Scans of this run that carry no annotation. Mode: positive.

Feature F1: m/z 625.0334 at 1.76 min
|mass/charge|Relative intensity|
|:-:|:-:|
|289.943|0.033|
|393.971|0.053|
|455.983|0.040|
|475.993|0.042|
|477.990|0.085|
|540.006|0.153|
|541.009|0.049|
|558.017|0.048|
|622.029|1.000|
|623.030|0.341|

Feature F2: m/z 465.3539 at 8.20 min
|mass/charge|Relative intensity|
|:-:|:-:|
|80.948|0.138|
|122.068|0.110|
|133.091|0.164|
|177.061|0.123|
|181.125|0.115|
|188.923|0.096|
|240.077|0.110|
|251.044|0.102|
|257.137|0.113|
|259.133|0.112|
|293.191|0.106|
|305.906|0.104|
|315.800|0.106|
|353.229|0.129|
|380.170|0.108|
|419.269|0.119|
|463.297|0.106|
|465.354|1.000|

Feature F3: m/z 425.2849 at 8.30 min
|mass/charge|Relative intensity|
|:-:|:-:|
|123.122|0.086|
|135.005|0.092|
|140.955|0.101|
|158.974|0.106|
|165.120|0.106|
|179.106|0.103|
|185.015|0.104|
|218.930|0.092|
|240.921|0.106|
|243.123|0.096|
|301.148|0.101|
|363.236|0.092|
|365.095|0.090|
|366.110|0.132|
|373.314|0.090|
|377.204|0.092|
|379.198|0.099|
|425.286|1.000|

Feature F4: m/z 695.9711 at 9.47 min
|mass/charge|Relative intensity|
|:-:|:-:|
|87.046|1.000|
|88.049|0.194|
|116.080|0.219|
|144.101|0.210|
|184.892|0.377|
|203.131|0.287|
|233.174|0.224|
|252.889|0.249|
|284.814|0.197|
|417.238|0.238|
|487.329|0.208|
|533.317|0.191|
|631.400|0.219|
|659.077|0.199|
|675.442|0.246|
|675.945|0.284|
|676.439|0.197|
|689.514|0.213|

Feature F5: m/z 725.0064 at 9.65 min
|mass/charge|Relative intensity|
|:-:|:-:|
|87.047|0.911|
|132.992|0.423|
|145.089|0.613|
|175.963|0.494|
|203.137|0.714|
|203.188|0.387|
|216.927|0.536|
|229.147|0.518|
|233.189|1.000|
|261.172|0.488|
|285.834|0.452|
|341.205|0.405|
|412.859|0.387|
|452.194|0.464|
|533.352|0.411|
|603.422|0.488|
|704.475|0.679|
|705.475|0.583|

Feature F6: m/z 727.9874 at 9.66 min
|mass/charge|Relative intensity|
|:-:|:-:|
|87.047|0.304|
|107.971|0.177|
|145.087|0.233|
|184.081|0.245|
|184.897|0.397|
|203.129|0.240|
|224.074|0.174|
|254.118|0.302|
|262.192|0.177|
|352.807|0.162|
|381.266|0.164|
|417.249|0.221|
|474.284|0.164|
|496.362|0.211|
|591.387|0.250|
|650.429|0.174|
|704.494|0.299|
|727.988|1.000|

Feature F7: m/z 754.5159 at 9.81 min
|mass/charge|Relative intensity|
|:-:|:-:|
|87.045|1.000|
|133.984|0.378|
|162.999|0.468|
|175.132|0.587|
|200.125|0.577|
|203.130|0.483|
|204.127|0.388|
|233.177|0.622|
|254.108|0.478|
|255.161|0.368|
|261.174|0.592|
|313.202|0.383|
|341.194|0.428|
|399.232|0.537|
|515.316|0.502|
|591.368|0.512|
|733.992|0.443|
|752.480|0.373|

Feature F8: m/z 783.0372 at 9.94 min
|mass/charge|Relative intensity|
|:-:|:-:|
|87.044|1.000|
|90.979|0.197|
|175.133|0.289|
|200.117|0.199|
|203.128|0.622|
|230.144|0.189|
|261.174|0.252|
|289.947|0.194|
|341.194|0.273|
|442.733|0.192|
|451.095|0.194|
|475.290|0.286|
|591.368|0.194|
|669.407|0.184|
|734.021|0.184|
|762.517|0.265|
|763.016|0.381|
|765.496|0.268|

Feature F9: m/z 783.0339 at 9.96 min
|mass/charge|Relative intensity|
|:-:|:-:|
|87.045|1.000|
|99.081|0.183|
|117.089|0.244|
|172.094|0.332|
|175.134|0.266|
|200.119|0.322|
|203.130|0.527|
|204.134|0.349|
|229.146|0.188|
|233.174|0.285|
|261.175|0.217|
|319.219|0.222|
|417.244|0.234|
|417.257|0.222|
|526.337|0.202|
|529.374|0.188|
|631.404|0.217|
|763.508|0.293|

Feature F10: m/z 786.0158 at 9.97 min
|mass/charge|Relative intensity|
|:-:|:-:|
|87.045|0.224|
|88.047|0.188|
|117.091|0.173|
|163.101|0.105|
|203.127|0.163|
|233.168|0.148|
|241.048|0.104|
|284.812|0.208|
|287.167|0.108|
|317.044|0.104|
|377.300|0.102|
|395.863|0.104|
|417.249|0.118|
|457.284|0.110|
|649.412|0.148|
|682.668|0.104|
|762.502|0.111|
|786.011|1.000|

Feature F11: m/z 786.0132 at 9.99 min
|mass/charge|Relative intensity|
|:-:|:-:|
|87.043|0.118|
|87.061|0.125|
|101.098|0.132|
|115.075|0.152|
|117.092|0.182|
|159.072|0.125|
|163.098|0.129|
|184.073|0.118|
|191.038|0.154|
|203.127|0.152|
|233.177|0.120|
|359.207|0.127|
|417.244|0.193|
|534.331|0.179|
|536.372|0.121|
|705.458|0.125|
|762.998|0.186|
|786.018|1.000|

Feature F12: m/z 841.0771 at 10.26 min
|mass/charge|Relative intensity|
|:-:|:-:|
|87.045|0.504|
|117.089|0.466|
|146.091|0.269|
|158.964|0.261|
|175.134|0.515|
|186.128|0.272|
|203.129|1.000|
|229.141|0.261|
|233.180|0.410|
|261.176|0.504|
|341.189|0.384|
|417.247|0.362|
|426.883|0.280|
|510.870|0.269|
|591.376|0.295|
|821.041|0.399|
|823.528|0.451|
|839.549|0.325|

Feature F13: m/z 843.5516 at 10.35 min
|mass/charge|Relative intensity|
|:-:|:-:|
|87.045|0.222|
|145.087|0.268|
|158.123|0.189|
|203.129|0.329|
|216.923|0.222|
|287.157|0.222|
|287.693|0.189|
|321.954|0.204|
|456.068|0.239|
|515.250|0.219|
|543.119|0.216|
|545.358|0.210|
|572.943|0.195|
|591.363|0.227|
|820.537|0.274|
|821.072|0.324|
|840.596|0.195|
|843.548|1.000|

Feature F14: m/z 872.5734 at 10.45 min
|mass/charge|Relative intensity|
|:-:|:-:|
|87.045|0.185|
|115.075|0.115|
|120.990|0.098|
|131.029|0.099|
|158.964|0.095|
|172.099|0.095|
|200.121|0.185|
|203.128|0.266|
|215.144|0.089|
|226.952|0.263|
|243.939|0.095|
|258.158|0.089|
|274.918|0.092|
|278.161|0.096|
|283.286|0.096|
|359.209|0.159|
|363.937|0.095|
|872.575|1.000|

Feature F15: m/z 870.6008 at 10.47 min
|mass/charge|Relative intensity|
|:-:|:-:|
|87.044|0.468|
|88.049|0.247|
|115.075|0.448|
|117.090|0.478|
|145.084|0.254|
|155.071|0.247|
|182.923|0.251|
|200.127|0.644|
|203.126|1.000|
|226.953|0.400|
|233.174|0.349|
|255.160|0.247|
|362.924|0.312|
|417.251|0.295|
|475.289|0.441|
|701.305|0.312|
|823.545|0.325|
|868.564|0.251|

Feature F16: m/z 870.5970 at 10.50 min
|mass/charge|Relative intensity|
|:-:|:-:|
|48.996|0.362|
|87.046|1.000|
|108.086|0.397|
|117.094|0.638|
|203.129|0.824|
|226.954|0.467|
|229.142|0.875|
|288.183|0.367|
|310.937|0.362|
|435.079|0.377|
|499.189|0.457|
|560.020|0.352|
|573.368|0.357|
|592.381|0.488|
|685.430|0.402|
|765.496|0.462|
|766.488|0.442|
|870.588|0.367|

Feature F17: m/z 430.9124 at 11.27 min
|mass/charge|Relative intensity|
|:-:|:-:|
|90.976|1.000|
|107.086|0.181|
|126.972|0.172|
|133.000|0.211|
|134.998|0.175|
|158.963|0.794|
|161.022|0.217|
|203.053|0.186|
|217.084|0.181|
|221.079|0.189|
|226.952|0.294|
|251.025|0.178|
|303.124|0.169|
|341.209|0.197|
|343.225|0.175|
|365.106|0.480|
|416.165|0.194|
|429.315|0.303|

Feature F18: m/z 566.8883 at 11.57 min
|mass/charge|Relative intensity|
|:-:|:-:|
|107.966|0.125|
|135.000|0.135|
|149.000|0.120|
|158.966|0.787|
|159.967|0.202|
|173.076|0.114|
|226.952|1.000|
|247.091|0.122|
|264.861|0.125|
|275.040|0.122|
|287.152|0.135|
|331.057|0.120|
|331.234|0.124|
|343.221|0.192|
|350.172|0.120|
|353.894|0.137|
|361.012|0.154|
|550.590|0.116|

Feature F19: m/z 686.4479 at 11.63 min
|mass/charge|Relative intensity|
|:-:|:-:|
|101.078|0.316|
|157.120|0.344|
|158.131|0.344|
|184.890|0.344|
|244.092|0.340|
|291.119|0.382|
|298.975|0.344|
|312.985|0.458|
|341.199|0.642|
|359.203|0.344|
|457.289|0.349|
|475.289|0.528|
|481.290|0.321|
|510.823|0.354|
|671.476|0.335|
|683.464|0.354|
|684.038|0.344|
|686.440|1.000|

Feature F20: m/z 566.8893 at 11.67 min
|mass/charge|Relative intensity|
|:-:|:-:|
|90.977|0.251|
|109.037|0.122|
|147.005|0.120|
|158.966|0.439|
|160.968|0.116|
|184.894|0.172|
|188.923|0.122|
|213.000|0.139|
|226.952|1.000|
|237.114|0.126|
|282.284|0.149|
|284.297|0.135|
|335.025|0.128|
|365.106|0.178|
|398.205|0.116|
|399.233|0.139|
|545.862|0.120|
|564.385|0.149|

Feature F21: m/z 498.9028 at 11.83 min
|mass/charge|Relative intensity|
|:-:|:-:|
|90.979|0.291|
|109.101|0.149|
|158.158|0.163|
|158.964|1.000|
|165.923|0.149|
|172.094|0.261|
|187.116|0.149|
|226.953|0.322|
|227.032|0.217|
|238.957|0.161|
|240.086|0.147|
|256.137|0.158|
|265.167|0.147|
|299.160|0.158|
|331.191|0.154|
|357.204|0.161|
|365.112|0.247|
|365.231|0.147|

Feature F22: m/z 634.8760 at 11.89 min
|mass/charge|Relative intensity|
|:-:|:-:|
|90.978|0.153|
|115.078|0.128|
|149.022|0.121|
|158.965|0.306|
|162.998|0.194|
|177.011|0.132|
|213.010|0.112|
|226.952|1.000|
|251.082|0.112|
|277.128|0.109|
|294.937|0.133|
|295.012|0.109|
|313.019|0.123|
|315.196|0.176|
|343.214|0.167|
|348.244|0.114|
|431.202|0.119|
|564.360|0.112|

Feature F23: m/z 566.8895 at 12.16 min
|mass/charge|Relative intensity|
|:-:|:-:|
|90.976|0.320|
|107.970|0.138|
|120.973|0.103|
|124.044|0.114|
|148.983|0.113|
|157.025|0.103|
|158.964|1.000|
|213.016|0.176|
|226.953|0.799|
|243.939|0.097|
|261.082|0.125|
|291.974|0.098|
|311.287|0.109|
|344.224|0.105|
|413.017|0.098|
|445.115|0.098|
|564.586|0.100|
|565.328|0.130|

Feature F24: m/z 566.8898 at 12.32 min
|mass/charge|Relative intensity|
|:-:|:-:|
|90.976|0.351|
|123.045|0.134|
|123.083|0.154|
|133.076|0.125|
|153.055|0.119|
|158.964|0.591|
|159.007|0.125|
|160.963|0.121|
|162.994|0.271|
|184.979|0.159|
|193.079|0.121|
|205.005|0.165|
|223.106|0.119|
|226.952|1.000|
|230.985|0.144|
|284.961|0.130|
|331.182|0.127|
|564.596|0.136|

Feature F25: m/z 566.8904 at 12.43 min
|mass/charge|Relative intensity|
|:-:|:-:|
|90.979|0.251|
|107.969|0.115|
|109.101|0.109|
|158.963|0.626|
|161.017|0.190|
|163.000|0.228|
|189.052|0.139|
|205.014|0.112|
|213.011|0.107|
|226.951|1.000|
|233.965|0.127|
|282.282|0.112|
|289.152|0.114|
|310.310|0.119|
|311.293|0.112|
|360.986|0.141|
|365.102|0.248|
|501.381|0.112|

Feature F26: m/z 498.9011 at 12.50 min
|mass/charge|Relative intensity|
|:-:|:-:|
|90.977|0.625|
|122.982|0.132|
|147.918|0.130|
|156.993|0.164|
|158.964|1.000|
|159.090|0.115|
|162.995|0.480|
|172.105|0.264|
|179.074|0.151|
|213.011|0.281|
|226.951|0.432|
|227.955|0.134|
|282.124|0.119|
|293.096|0.117|
|344.220|0.122|
|365.101|0.310|
|496.329|0.141|
|496.827|0.119|

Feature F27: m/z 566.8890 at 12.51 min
|mass/charge|Relative intensity|
|:-:|:-:|
|90.977|0.179|
|107.966|0.095|
|135.003|0.098|
|158.965|0.606|
|161.018|0.106|
|162.999|0.109|
|191.022|0.089|
|202.857|0.112|
|226.952|1.000|
|249.149|0.106|
|266.984|0.109|
|279.984|0.103|
|302.198|0.098|
|335.044|0.104|
|365.107|0.131|
|403.025|0.095|
|433.000|0.092|
|564.381|0.101|

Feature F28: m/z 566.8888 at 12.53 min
|mass/charge|Relative intensity|
|:-:|:-:|
|73.981|0.099|
|90.976|0.304|
|107.968|0.132|
|124.115|0.107|
|158.081|0.102|
|158.964|0.691|
|159.983|0.104|
|162.997|0.196|
|177.023|0.105|
|203.033|0.112|
|205.108|0.099|
|213.013|0.107|
|226.951|1.000|
|297.143|0.105|
|311.304|0.099|
|321.698|0.105|
|343.221|0.156|
|449.248|0.125|

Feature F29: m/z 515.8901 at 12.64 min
|mass/charge|Relative intensity|
|:-:|:-:|
|88.979|0.440|
|90.979|0.805|
|107.968|0.560|
|113.082|0.370|
|123.043|0.310|
|158.964|0.670|
|158.997|0.320|
|159.966|0.320|
|192.942|0.365|
|226.008|0.350|
|226.950|1.000|
|255.089|0.340|
|281.120|0.345|
|293.130|0.345|
|309.152|0.310|
|381.198|0.325|
|471.407|0.330|
|495.320|0.340|

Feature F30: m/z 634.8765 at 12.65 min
|mass/charge|Relative intensity|
|:-:|:-:|
|90.978|0.190|
|148.984|0.165|
|158.966|0.683|
|216.965|0.112|
|226.953|1.000|
|231.029|0.110|
|252.963|0.115|
|316.182|0.112|
|329.167|0.167|
|331.184|0.110|
|352.898|0.115|
|362.929|0.115|
|363.154|0.110|
|365.103|0.140|
|367.131|0.113|
|397.179|0.118|
|430.345|0.110|
|632.441|0.127|

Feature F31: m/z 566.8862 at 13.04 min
|mass/charge|Relative intensity|
|:-:|:-:|
|90.974|0.234|
|135.000|0.136|
|148.986|0.155|
|156.987|0.134|
|158.963|0.810|
|162.990|0.136|
|177.084|0.132|
|180.001|0.132|
|205.985|0.174|
|206.997|0.138|
|213.013|0.306|
|226.951|1.000|
|227.952|0.194|
|229.083|0.136|
|267.048|0.134|
|283.259|0.147|
|342.993|0.132|
|360.985|0.143|

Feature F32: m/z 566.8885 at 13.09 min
|mass/charge|Relative intensity|
|:-:|:-:|
|90.975|0.200|
|102.089|0.119|
|108.055|0.144|
|135.007|0.107|
|158.965|0.999|
|161.019|0.158|
|162.996|0.140|
|177.012|0.173|
|209.041|0.107|
|226.953|1.000|
|227.029|0.134|
|227.951|0.170|
|233.085|0.111|
|233.929|0.114|
|284.296|0.137|
|298.968|0.144|
|310.313|0.160|
|565.340|0.124|

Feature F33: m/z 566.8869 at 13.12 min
|mass/charge|Relative intensity|
|:-:|:-:|
|90.981|0.242|
|107.970|0.107|
|149.065|0.120|
|158.965|0.663|
|161.020|0.119|
|161.038|0.109|
|163.000|0.177|
|189.155|0.112|
|226.952|1.000|
|231.097|0.132|
|246.975|0.104|
|276.168|0.104|
|294.970|0.149|
|304.919|0.115|
|365.107|0.219|
|403.013|0.152|
|433.114|0.109|
|565.356|0.140|

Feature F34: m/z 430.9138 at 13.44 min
|mass/charge|Relative intensity|
|:-:|:-:|
|90.977|0.509|
|104.992|0.085|
|107.969|0.107|
|119.084|0.087|
|132.984|0.099|
|158.965|1.000|
|161.027|0.103|
|162.998|0.093|
|185.055|0.105|
|226.951|0.501|
|227.024|0.086|
|231.104|0.110|
|257.178|0.117|
|288.212|0.086|
|343.221|0.087|
|365.104|0.169|
|428.366|0.089|
|429.282|0.324|

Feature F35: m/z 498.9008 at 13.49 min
|mass/charge|Relative intensity|
|:-:|:-:|
|90.976|0.422|
|101.058|0.125|
|115.971|0.098|
|156.991|0.117|
|158.965|1.000|
|159.996|0.117|
|162.998|0.205|
|172.102|0.180|
|178.051|0.112|
|191.016|0.110|
|219.083|0.115|
|226.951|0.433|
|236.022|0.102|
|255.057|0.100|
|281.997|0.113|
|283.119|0.107|
|343.232|0.160|
|365.112|0.125|

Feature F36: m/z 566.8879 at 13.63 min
|mass/charge|Relative intensity|
|:-:|:-:|
|80.047|0.098|
|90.978|0.278|
|95.087|0.111|
|107.965|0.088|
|128.951|0.085|
|132.987|0.118|
|148.975|0.146|
|158.965|0.397|
|177.014|0.081|
|178.099|0.089|
|199.055|0.081|
|212.200|0.087|
|226.951|1.000|
|275.062|0.091|
|304.239|0.099|
|362.934|0.112|
|365.104|0.111|
|425.244|0.084|

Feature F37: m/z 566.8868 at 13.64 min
|mass/charge|Relative intensity|
|:-:|:-:|
|90.975|0.472|
|146.073|0.144|
|148.975|0.123|
|158.964|0.765|
|159.973|0.123|
|197.057|0.119|
|206.989|0.223|
|226.952|1.000|
|276.065|0.121|
|276.953|0.128|
|282.286|0.126|
|291.162|0.136|
|345.200|0.132|
|349.130|0.152|
|391.178|0.130|
|477.219|0.121|
|563.398|0.142|
|564.788|0.148|

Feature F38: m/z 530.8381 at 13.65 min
|mass/charge|Relative intensity|
|:-:|:-:|
|90.973|0.228|
|106.970|0.149|
|107.967|0.343|
|158.965|1.000|
|175.957|0.319|
|184.987|0.179|
|226.948|0.632|
|235.021|0.151|
|243.941|0.406|
|245.126|0.172|
|261.078|0.154|
|261.109|0.208|
|283.275|0.149|
|318.269|0.168|
|365.101|0.151|
|396.994|0.163|
|529.331|0.156|
|530.842|0.151|

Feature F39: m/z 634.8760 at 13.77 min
|mass/charge|Relative intensity|
|:-:|:-:|
|90.980|0.134|
|103.074|0.128|
|107.968|0.136|
|133.070|0.144|
|158.965|0.587|
|177.014|0.230|
|191.113|0.134|
|226.953|1.000|
|243.942|0.232|
|267.041|0.142|
|275.126|0.172|
|298.967|0.154|
|311.127|0.132|
|316.217|0.136|
|335.038|0.160|
|344.217|0.168|
|403.315|0.136|
|632.421|0.267|

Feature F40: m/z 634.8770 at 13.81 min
|mass/charge|Relative intensity|
|:-:|:-:|
|90.978|0.116|
|113.099|0.097|
|158.964|0.345|
|162.996|0.171|
|176.908|0.099|
|226.951|1.000|
|230.982|0.091|
|234.127|0.090|
|244.138|0.115|
|297.105|0.116|
|298.968|0.094|
|343.225|0.135|
|347.164|0.096|
|369.266|0.090|
|430.901|0.103|
|558.332|0.099|
|567.529|0.094|
|631.390|0.099|

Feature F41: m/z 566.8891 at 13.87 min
|mass/charge|Relative intensity|
|:-:|:-:|
|90.978|0.183|
|144.983|0.144|
|158.965|0.740|
|162.997|0.246|
|175.953|0.121|
|177.013|0.304|
|189.014|0.127|
|212.995|0.125|
|226.952|1.000|
|227.954|0.177|
|250.978|0.138|
|252.972|0.123|
|267.045|0.379|
|282.278|0.240|
|310.327|0.131|
|365.104|0.500|
|381.214|0.121|
|403.023|0.135|

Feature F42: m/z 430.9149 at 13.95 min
|mass/charge|Relative intensity|
|:-:|:-:|
|90.976|0.438|
|91.979|0.113|
|93.069|0.123|
|158.965|1.000|
|159.971|0.110|
|161.021|0.120|
|162.997|0.174|
|182.900|0.106|
|213.011|0.150|
|225.007|0.110|
|226.952|0.615|
|229.009|0.153|
|268.053|0.131|
|312.323|0.121|
|365.105|0.940|
|366.114|0.168|
|429.282|0.279|
|429.318|0.306|

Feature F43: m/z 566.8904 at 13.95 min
|mass/charge|Relative intensity|
|:-:|:-:|
|90.979|0.127|
|104.992|0.108|
|148.980|0.122|
|158.967|0.651|
|161.018|0.194|
|170.967|0.114|
|177.013|0.217|
|226.954|1.000|
|267.043|0.127|
|268.047|0.111|
|283.294|0.109|
|284.296|0.109|
|289.013|0.122|
|343.221|0.149|
|365.109|0.233|
|403.021|0.151|
|564.378|0.180|
|565.337|0.139|

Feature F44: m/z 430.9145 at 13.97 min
|mass/charge|Relative intensity|
|:-:|:-:|
|72.954|0.096|
|90.978|0.567|
|105.072|0.101|
|107.057|0.101|
|107.969|0.103|
|156.991|0.113|
|158.964|1.000|
|162.998|0.197|
|177.024|0.120|
|213.011|0.253|
|226.953|0.581|
|227.990|0.106|
|252.873|0.101|
|289.121|0.103|
|365.108|0.496|
|429.129|0.109|
|429.284|0.203|
|429.315|0.113|

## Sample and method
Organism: Homo sapiens
Instrument: maXis
Study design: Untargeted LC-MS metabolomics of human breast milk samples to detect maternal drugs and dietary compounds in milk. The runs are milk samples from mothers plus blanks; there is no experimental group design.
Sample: method: RPLC positive mode, maXis impact HD; material: breast milk
Project: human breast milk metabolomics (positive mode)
